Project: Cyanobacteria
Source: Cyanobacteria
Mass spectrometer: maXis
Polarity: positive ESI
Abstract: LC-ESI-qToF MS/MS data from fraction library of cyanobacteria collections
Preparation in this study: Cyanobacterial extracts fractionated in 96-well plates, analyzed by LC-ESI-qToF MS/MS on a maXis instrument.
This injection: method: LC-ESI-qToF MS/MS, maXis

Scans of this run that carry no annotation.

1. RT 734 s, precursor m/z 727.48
Minor: 727.65; 725.52; 725.02; 703.47; 688.47; 688.43; 639.04; 637.17; 430.91; 405.28; 354.05; 269.99
Intermediate: 727.50; 687.44; 362.93; 226.95
Dominant: 686.44; 685.44

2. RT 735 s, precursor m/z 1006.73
Intermediate: 1004.87; 912.76; 906.85; 770.85; 702.86; 666.82; 498.90; 466.22; 430.92; 422.89; 362.93; 333.94; 322.87; 267.18; 227.96; 54.11
Dominant: 226.95; 158.97

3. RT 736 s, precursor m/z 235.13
Minor: 206.00
Intermediate: 233.15; 233.10; 212.90; 210.90; 204.13; 202.10; 194.95; 151.86; 136.07; 118.40; 87.07; 83.49; 77.71; 64.47; 51.88; 47.55
Dominant: 235.13

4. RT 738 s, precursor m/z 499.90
Intermediate: 497.57; 491.20; 430.92; 430.26; 363.92; 362.93; 294.94; 242.29; 228.95; 228.77; 227.96; 217.11; 184.88; 143.02; 141.57
Dominant: 496.57; 226.95; 158.97

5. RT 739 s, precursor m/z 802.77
Intermediate: 729.78; 702.87; 566.89; 556.88; 530.84; 510.44; 499.91; 498.89; 466.21; 430.96; 430.92; 362.92; 323.04; 294.95; 145.77; 135.00
Dominant: 226.95; 158.96

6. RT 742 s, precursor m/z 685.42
Minor: 685.75; 685.63; 682.00; 670.30; 642.66; 620.41; 515.29; 510.23; 497.25; 410.05; 326.34; 226.95; 184.89
Intermediate: 430.92; 362.93; 265.98; 158.97
Dominant: 685.44

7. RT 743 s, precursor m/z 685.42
Minor: 682.62; 609.41; 571.82; 548.91; 497.28; 455.64; 243.95; 203.17
Intermediate: 682.81; 606.38; 547.09; 502.93; 430.92; 272.86; 226.95; 158.97; 116.62
Dominant: 685.44

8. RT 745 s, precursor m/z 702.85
Intermediate: 701.00; 699.51; 634.87; 566.89; 498.90; 432.92; 431.90; 431.13; 390.74; 348.08; 338.45; 294.94; 170.27; 159.97
Dominant: 430.92; 362.93; 226.95; 158.96

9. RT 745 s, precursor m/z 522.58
Minor: 488.82; 453.19; 426.46; 385.15; 362.91; 331.84; 284.31; 249.91
Intermediate: 522.41; 520.58; 519.43; 464.49; 456.15; 430.93; 269.31; 226.95; 216.92
Dominant: 522.60

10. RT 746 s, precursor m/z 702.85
Intermediate: 702.86; 698.99; 694.87; 678.16; 669.46; 634.87; 567.89; 566.89; 498.90; 363.92; 294.94; 288.92; 227.96; 101.22
Dominant: 430.91; 362.93; 226.95; 158.96

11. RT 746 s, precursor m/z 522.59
Minor: 477.64; 475.34; 320.87; 310.29; 270.29; 256.26; 252.88; 226.95; 184.88; 66.46
Intermediate: 520.59; 520.54; 486.25; 388.85; 317.90; 270.32; 113.13
Dominant: 522.60
